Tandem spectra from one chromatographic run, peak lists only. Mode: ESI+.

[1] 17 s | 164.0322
++++, > 50 %: 106.0516 120.0827 120.1028 143.0594 162.1102 162.1294
+++, 20–50 %: 95.0623 102.0952 103.0563 120.0592 124.0517 125.9876 149.0573 154.1514

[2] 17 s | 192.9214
++++, > 50 %: 130.0524 132.1023 138.0390 147.0017 160.0427 174.1444 174.9950 177.0107
+++, 20–50 %: 121.9902 128.9895 131.0545 135.0532 152.0338 191.1125

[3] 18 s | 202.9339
++++, > 50 %: 102.0950 114.0247 130.0517 142.1275 156.0022 156.0336 175.0433 181.8404 185.0939 186.1269 194.0311 199.1933 201.0739 201.1473

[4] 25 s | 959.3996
++++, > 50 %: 183.0661 392.4203 533.9188 556.9942 680.0046 707.9939 711.5037 716.1668 744.4650 800.5878 825.9673 834.0514 875.2569 956.1199

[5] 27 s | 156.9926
++++, > 50 %: 110.0751 117.9402 125.0264 129.1203 137.0258 139.9131

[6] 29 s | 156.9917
++++, > 50 %: 81.0185 95.0621 110.0146 110.0739 113.1002 116.9869 123.0473 127.9765 133.0071 133.8829 137.0352 137.0632 139.0788 155.0822

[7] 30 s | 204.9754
++++, > 50 %: 188.0735
+++, 20–50 %: 115.0727 116.0503 118.0699 130.0688 132.0834 132.0997 133.1034 142.0611 143.0761 144.0796 146.0619 172.0598 189.0844

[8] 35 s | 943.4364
++++, > 50 %: 170.0633 322.9874 450.0634 576.8903 605.7939 625.4506 643.6122 658.9294 687.9989 703.8271 705.0525 779.4219 787.8899
+++, 20–50 %: 628.9493

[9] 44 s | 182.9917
++++, > 50 %: 141.9612
+++, 20–50 %: 96.9751 97.9692 111.0859 112.9309 124.0515 129.0752 159.9694 163.0193 165.0584 167.1487 169.9001 181.0774 181.1718

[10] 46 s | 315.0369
++++, > 50 %: 153.0509 204.9614 221.0374 271.8094 271.9574 275.8835 283.2336 295.2276 297.2382 298.2100 312.1571 313.2093
+++, 20–50 %: 272.6964 297.6947

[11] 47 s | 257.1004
++++, > 50 %: 97.9967 139.1138 170.9989 178.1319 195.9233 211.1817 215.2003 221.0343 237.9841
+++, 20–50 %: 208.9498

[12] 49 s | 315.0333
++++, > 50 %: 144.9431 151.1170 179.0894 183.1064 216.0068 221.0313 225.1481 257.9932 271.0948 279.2287 307.8576 313.2091
+++, 20–50 %: 190.1063

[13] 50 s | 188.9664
++++, > 50 %: 107.0890 116.9674 118.0655 143.0727 144.9815 146.0630 149.9678 161.0508 163.9402 166.1107 168.9816 170.0711 171.0744 187.1463

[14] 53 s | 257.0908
++++, > 50 %: 97.1083 141.9662 146.1268 153.1273 173.0191 195.0331 216.9146 220.2157 223.0836 237.1132 237.2143 239.1457 241.1013 255.0895

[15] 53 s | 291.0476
++++, > 50 %: 140.1062 160.1371 273.2195
+++, 20–50 %: 103.0402 109.0897 140.0874 147.1317 157.9920 174.1544 258.8923 274.2239
++, 5–20 %: 127.1021 133.9174 273.1139

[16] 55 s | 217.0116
++++, > 50 %: 116.1125 142.9710 147.8423 157.0780 215.0284 215.1743
+++, 20–50 %: 158.9592 180.9480

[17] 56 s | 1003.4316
++++, > 50 %: 943.9882
+++, 20–50 %: 732.8749
++, 5–20 %: 297.8186 383.8813 522.3851 627.9424 661.7891 831.4163 832.3405 870.3309 943.0037 945.0145 945.6272 957.4814

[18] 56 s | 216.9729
++++, > 50 %: 129.9948 158.9216 174.9907 177.0051 179.0364 208.9179 215.0984

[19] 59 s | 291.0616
++++, > 50 %: 160.1359
+++, 20–50 %: 123.0251 209.9575 277.9037
++, 5–20 %: 142.1251 161.1366 182.0821 209.0674 225.9164 257.1311 273.0877 273.2221 289.1144 289.2174

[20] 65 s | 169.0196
++++, > 50 %: 149.9689
+++, 20–50 %: 125.9873 126.9545 142.0847 149.0472 151.0975 167.0868
++, 5–20 %: 122.0931 152.9672 157.9395
+, ≤ 5 %: 110.1492

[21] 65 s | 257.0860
++++, > 50 %: 115.8681 172.9772 174.9984 200.9130 210.9072 221.0314 236.9445 236.9813
+++, 20–50 %: 234.9881 242.0848

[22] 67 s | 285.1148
++++, > 50 %: 117.0924 129.0887 131.1066 135.0691 151.1465 175.9793 181.1649 195.9068 237.0030 238.1901 244.9452 245.0044 259.0110 266.2573

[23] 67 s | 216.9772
++++, > 50 %: 93.0031 115.0406 115.9860 118.0678 125.9851 129.1656 140.8611 174.0022 177.0157 177.9436 182.9909 215.0576 215.1101

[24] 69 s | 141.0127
++++, > 50 %: 98.9604 107.0870 119.0145 123.9672 125.0931 125.9940 126.9787 139.0420

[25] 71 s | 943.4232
++++, > 50 %: 364.8152 465.1506 570.8076 724.9171 732.9821 908.4305
+++, 20–50 %: 518.7794 684.7355 712.7785 841.9614 845.7249
++, 5–20 %: 657.8167 748.2765

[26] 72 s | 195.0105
++++, > 50 %: 154.0374 154.9724
+++, 20–50 %: 108.0715 148.9914 158.0296 161.9842 172.0493

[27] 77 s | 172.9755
++++, > 50 %: 110.0147 141.0902 150.0230

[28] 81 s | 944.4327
++++, > 50 %: 244.9637 371.6700 507.8546 513.9767 711.2596 735.1166 748.0532 759.1982 792.7297 801.8385 922.0187
+++, 20–50 %: 132.9886 783.6952 898.6200

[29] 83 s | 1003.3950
++++, > 50 %: 943.9846
+++, 20–50 %: 407.2747 487.5084 497.9868 590.4290 707.3583 784.2855 931.1716 944.9849
++, 5–20 %: 321.0875 453.0110 751.9125 787.8732 946.9972

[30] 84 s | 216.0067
++++, > 50 %: 125.9853 172.0284 174.7879 174.9970 193.0067 197.1565
+++, 20–50 %: 127.0438
++, 5–20 %: 195.9150

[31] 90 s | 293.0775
++++, > 50 %: 160.1348
+++, 20–50 %: 273.2181 274.2213
++, 5–20 %: 98.0992 119.0512 123.0461 139.0421 142.1227 206.0398 235.0562 235.1102 247.0989 262.7426 273.7852

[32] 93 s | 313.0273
++++, > 50 %: 135.1199 196.1241 230.8818 245.0385 253.2525 295.2003 309.1581

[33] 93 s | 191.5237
++++, > 50 %: 144.0003 149.9729
+++, 20–50 %: 118.9147 135.9540 141.9899 148.0068 150.9654 151.0413 156.0389 164.9841 171.9919

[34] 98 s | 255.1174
++++, > 50 %: 112.9900 150.9166 151.0193 195.1359 208.0127 214.8678 218.0387 236.9355 237.2174 239.1523 253.1354
++, 5–20 %: 238.8970

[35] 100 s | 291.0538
++++, > 50 %: 115.0577 116.1060 140.9650 142.1251 153.0215 159.0946 160.1320 161.0611 161.1343 221.9704 222.0920 226.9345 273.2142 284.1622

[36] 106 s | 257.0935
++++, > 50 %: 103.0786 183.9667 205.9057 208.9467 255.1278
+++, 20–50 %: 121.0663 146.1293 186.9642 195.9068
++, 5–20 %: 153.9522

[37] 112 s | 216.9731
++++, > 50 %: 144.0815 163.0751 173.9680 176.9017
+++, 20–50 %: 143.0756 145.0893 145.1612 171.0874 174.9964 183.1038 193.0039 194.9469 201.1077 215.0518

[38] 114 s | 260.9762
++++, > 50 %: 139.0693 144.9959 165.0327 198.9715

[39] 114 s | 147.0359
++++, > 50 %: 111.1089 120.1178 129.1210
+++, 20–50 %: 106.0208 106.9509 130.0264
++, 5–20 %: 98.1031

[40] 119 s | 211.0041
++++, > 50 %: 113.0282 126.1304 155.0667 195.1278
+++, 20–50 %: 98.9111 149.0717 152.9773 154.0721 167.9654 171.9816 188.0215 193.0816 209.0704 209.1165

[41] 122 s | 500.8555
++++, > 50 %: 197.0617 248.8947 249.9665 255.0165 388.9315 411.9876 429.2225 498.2627 499.2316
+++, 20–50 %: 313.3116 318.1171 399.0477 412.1330 439.0079

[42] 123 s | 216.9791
++++, > 50 %: 170.9938 174.0573 174.9993 177.0183 183.1076 191.0021 196.9248 215.1276
++, 5–20 %: 165.0328

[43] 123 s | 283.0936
++++, > 50 %: 102.9817 116.9998 149.9768 178.9644 223.0944 281.1611
+++, 20–50 %: 192.0817 195.0748 222.0802 223.1402 231.8536 239.1465 263.9926 264.0346

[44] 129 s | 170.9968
++++, > 50 %: 141.0572 169.0490
+++, 20–50 %: 110.9894 114.9702 115.1132 126.9519 127.0820 128.9509 132.0054 150.9655 151.9648 154.9700 162.9990 169.0891

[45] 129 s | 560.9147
++++, > 50 %: 175.0723 241.0952 243.0800 285.1744 329.2085 332.9962 373.1335 385.1886 390.1807 429.8990 470.2855 501.1723 528.1318 559.0961

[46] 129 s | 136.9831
++++, > 50 %: 120.0481 125.0487 126.0499

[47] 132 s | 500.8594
++++, > 50 %: 174.9985 219.0714 313.1742 327.9999 341.2430 359.4302 363.2130 367.9923 396.1944 404.9169 412.8767 419.1683 434.0848 467.3212

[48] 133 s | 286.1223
++++, > 50 %: 87.8916 147.0472 156.1116 183.9046 213.1589 224.0746 225.0411 240.9778 241.9952 255.3185 268.2258 270.8756 271.2262 284.1522

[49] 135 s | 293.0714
++++, > 50 %: 160.1353
+++, 20–50 %: 98.1169 148.1641 161.1371 178.9962 193.1394 207.9552 219.1243 228.0510 253.0530 273.2224 291.1487
++, 5–20 %: 185.1561 243.0643

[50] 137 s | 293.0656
++++, > 50 %: 160.1346
+++, 20–50 %: 81.0740 140.1062
++, 5–20 %: 102.0929 147.0472 158.9766 173.1343 185.0831 210.0930 215.1246 224.8975 273.2118 276.1183 290.0904

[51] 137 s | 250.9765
++++, > 50 %: 109.1043 110.0751 129.9902 149.9476 181.0657 187.0539 191.0681 195.9848 203.0740 216.0685 217.0788 236.9049 243.1327 249.1177

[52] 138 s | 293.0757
++++, > 50 %: 160.1371
++, 5–20 %: 113.0810 141.1092 161.1394 223.0153 241.9147 266.0660 273.2160 274.2136 275.0909 277.1080 291.1014

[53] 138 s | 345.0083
++++, > 50 %: 185.0822 327.2171
+++, 20–50 %: 139.0466 155.0815 206.9779 233.1313 257.2492 259.0461 274.0356 278.0994 282.1729 293.1217 325.0798 327.0923

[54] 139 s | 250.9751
++++, > 50 %: 102.9473 151.0535 173.0218 179.0097 199.1175 207.0266 213.7841 232.0809 234.0770
+++, 20–50 %: 195.1471

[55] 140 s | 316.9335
++++, > 50 %: 197.0820 209.0813 315.2319
+++, 20–50 %: 95.0466 110.9769 143.0568 175.0408 182.0634 194.0617 205.0670 207.0499 227.0931 262.0082 263.0913

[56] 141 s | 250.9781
++++, > 50 %: 131.9603 190.9637 192.1343 213.0574 232.0659 240.1322 249.1650
+++, 20–50 %: 221.0613
++, 5–20 %: 229.0712

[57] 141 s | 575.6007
++++, > 50 %: 235.0982 263.9766 287.0548 292.2435 297.1734 348.1747 409.0927 425.2122 446.0707 492.0368 496.2172 516.2582 530.1279 574.0220

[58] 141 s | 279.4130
++++, > 50 %: 127.0439 131.0042 143.0115 176.9337 185.0874 192.2253 199.0306 225.0887 232.0568 238.9894 263.0946 265.2553 268.0826
+++, 20–50 %: 141.9663

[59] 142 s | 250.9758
++++, > 50 %: 109.1064 149.0959 189.0461 193.9729 203.0797 217.8155 229.0741 238.0826 245.0729
+++, 20–50 %: 204.0394 249.0204
++, 5–20 %: 244.8829

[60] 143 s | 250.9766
++++, > 50 %: 154.0397 186.0779 187.8303 191.0652 193.9810 194.9274 195.0913 197.0056 209.1190 210.1477 229.0739 231.1418 235.1406 249.0892

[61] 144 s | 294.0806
++++, > 50 %: 160.1355
+++, 20–50 %: 102.0949 141.0830 149.0763 161.1418 184.1177 225.9282 235.0521 237.1130 251.0876 252.9674 257.0989 283.0861
++, 5–20 %: 161.0559

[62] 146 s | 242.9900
++++, > 50 %: 132.1054 197.1287 241.1400
+++, 20–50 %: 105.0865 139.0740 145.0510 183.1005 184.1151 195.0664 201.0118 201.1473 220.1654 220.7593 225.1363

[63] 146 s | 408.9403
++++, > 50 %: 110.0834 260.0688 264.9731 268.0791 317.0494 320.8982 325.2734 335.8273 365.2144 371.0641 384.2671 385.0009 391.1362 407.1898

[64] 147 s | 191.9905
++++, > 50 %: 122.9677 149.9652 150.0913 151.0266 153.9781 167.9807 190.1284

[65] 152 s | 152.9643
++++, > 50 %: 151.0951 151.1244
+++, 20–50 %: 132.9450
++, 5–20 %: 105.0763

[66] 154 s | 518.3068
++++, > 50 %: 181.0551 198.0799 227.1566 237.1103 283.1501 313.0159 341.2248 351.1815 407.0423 452.9862 456.0410 458.8545 507.4873 516.6109

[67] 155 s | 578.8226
++++, > 50 %: 139.0366 205.0414 217.0848 247.7471 271.1575 359.1060 467.1821 471.7066 488.1290 490.1272 501.5557 564.9654 576.0454 577.2021

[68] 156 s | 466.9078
++++, > 50 %: 201.1164 205.1012 225.0648 229.1525 267.1157 272.8018 351.1255 359.2191 373.1335 393.4384 397.2331 435.0267 449.2749 456.4447

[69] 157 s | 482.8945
++++, > 50 %: 133.8369 188.9340 192.9018 199.0699 285.1192 303.0824 313.6958 315.1143 331.0707 333.1852 383.0668 410.0954 414.2610 481.1192

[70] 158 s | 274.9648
++++, > 50 %: 97.0632 120.0870 128.0754 142.0326 159.0946 167.1049 197.1203 215.1438 230.0872 231.1177 233.9494 240.9993 259.1101 273.1599

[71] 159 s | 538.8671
++++, > 50 %: 175.0379 191.0349 193.0841 208.1417 239.1152 282.1494 296.1446 462.0609 463.1267 480.4719 480.7564 498.4977 502.9196 529.1104

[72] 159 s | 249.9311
++++, > 50 %: 105.0334 136.8464 149.0350 149.0982 186.9014 190.0569 192.9679 193.0841 201.0145 213.0135 233.0154
+++, 20–50 %: 211.0632 216.9555 245.9520

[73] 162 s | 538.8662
++++, > 50 %: 115.0896 133.0666 195.2220 214.9990 243.1602 244.7457 268.1083 309.2560 362.1667 370.1866 445.7885 468.6594 480.4880 500.9980

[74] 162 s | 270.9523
++++, > 50 %: 97.0710 105.0742 117.9380 145.0989 147.0664 153.1716 170.9833 218.2149 223.0211 229.1372 241.0888 251.1413 269.1815
+++, 20–50 %: 198.0377

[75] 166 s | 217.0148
++++, > 50 %: 84.9833 103.0584 108.0923 113.9610 125.1021 129.0706 137.0584 189.0888 191.1781 192.0624 193.0870 199.9496 202.0996 206.9378

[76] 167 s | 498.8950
++++, > 50 %: 146.0595 168.0762 203.0712 207.1010 221.1204 227.0995 267.1577 269.1784 281.1511 297.0669 317.0177 341.2467 450.3258 454.1134

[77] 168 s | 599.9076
++++, > 50 %: 249.1154 267.1238
+++, 20–50 %: 106.1316 132.0311 137.0119 137.0608 159.0871 199.9665 212.1055 250.1180 251.1283 252.1359 253.0785 529.9490

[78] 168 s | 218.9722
++++, > 50 %: 106.1254 217.1093
+++, 20–50 %: 104.0568 109.0337 122.0009 130.0129 141.0750 158.1548 175.0697 177.0051 189.0927 190.0928 217.1434
++, 5–20 %: 131.0816

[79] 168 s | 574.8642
++++, > 50 %: 157.9021 199.0951 417.1567 484.1534 538.8047
+++, 20–50 %: 177.0607 177.8666 181.0511 229.0380 310.0337 423.1053 437.0878 469.6599 572.7065

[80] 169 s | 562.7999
++++, > 50 %: 129.1159 230.2173 267.1581 306.2053 318.1067 320.0725 336.0284 384.1818 393.1347 421.1144 445.1718 447.0885 478.1122 534.2047

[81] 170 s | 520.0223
++++, > 50 %: 215.9400 503.3015
+++, 20–50 %: 133.0874 184.9561 189.0940 205.0443 237.1104 292.9994 371.2295 432.7304 488.0588 504.2827 504.3182 518.3858

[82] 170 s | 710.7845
++++, > 50 %: 549.1711
+++, 20–50 %: 190.0625 279.1594 364.1546 385.1490 413.1562 507.1380 548.1023 557.1407 561.3009 563.1696 578.1779 651.8694 673.1418

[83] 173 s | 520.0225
++++, > 50 %: 200.8259 219.1045 431.0677 503.3112 504.3109
+++, 20–50 %: 117.0709 175.0770 198.1920 379.0655 415.2784 442.4884 463.1145 489.4930 518.2905

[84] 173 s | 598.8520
++++, > 50 %: 143.0877 150.9631 174.0338 183.0583 208.0932 259.0701 339.1033 353.1422 359.0909 416.0736 417.1509 459.2895 478.1208 596.7914

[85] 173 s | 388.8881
++++, > 50 %: 133.1081 173.0821 251.0849 251.1511 262.0498 317.0498 369.1311 379.1275 387.3164
+++, 20–50 %: 149.0231 229.0863 349.1260
++, 5–20 %: 217.7656

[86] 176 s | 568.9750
++++, > 50 %: 146.9507 149.0619 152.0531 181.0149 181.0506 204.0338 205.0556 238.0151 263.1107 340.1301 352.0211 480.2073 526.5004 565.3011

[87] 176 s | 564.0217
++++, > 50 %: 200.1183 204.9872 303.0132 311.2052 388.0608 442.1158 471.2786 547.3293
+++, 20–50 %: 133.0874 265.1871 279.0993 328.1946 349.0924 519.1333

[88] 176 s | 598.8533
++++, > 50 %: 110.0793 173.0768 177.1136 181.0558 185.0669 233.0803 236.9907 249.1129 281.1010 295.1423 337.1381 372.1385 505.0871 597.2483

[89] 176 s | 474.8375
++++, > 50 %: 142.8640 161.9919 182.0579 182.0848 199.0305 230.0571 267.1547 298.1449 322.9663 324.0688 413.2651 428.0777 472.7400 473.1884

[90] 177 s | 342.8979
++++, > 50 %: 155.0691 181.0515
+++, 20–50 %: 75.9089 110.0387 140.0516 163.0802 169.0709 186.9913 199.0620 223.1520 313.0983 325.0961 327.2050 341.1895

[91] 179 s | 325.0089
++++, > 50 %: 267.2642 285.2796 286.2798 323.1527
+++, 20–50 %: 125.1044 126.1013 174.9960 230.9667 241.0706 247.2431 286.0779 296.1006 307.0521 323.1136

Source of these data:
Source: Homo sapiens
Acquired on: maXis
Clinical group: healthy
Method: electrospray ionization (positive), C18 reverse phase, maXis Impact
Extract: ethanol-water (1:1)
Material: skin swab
Data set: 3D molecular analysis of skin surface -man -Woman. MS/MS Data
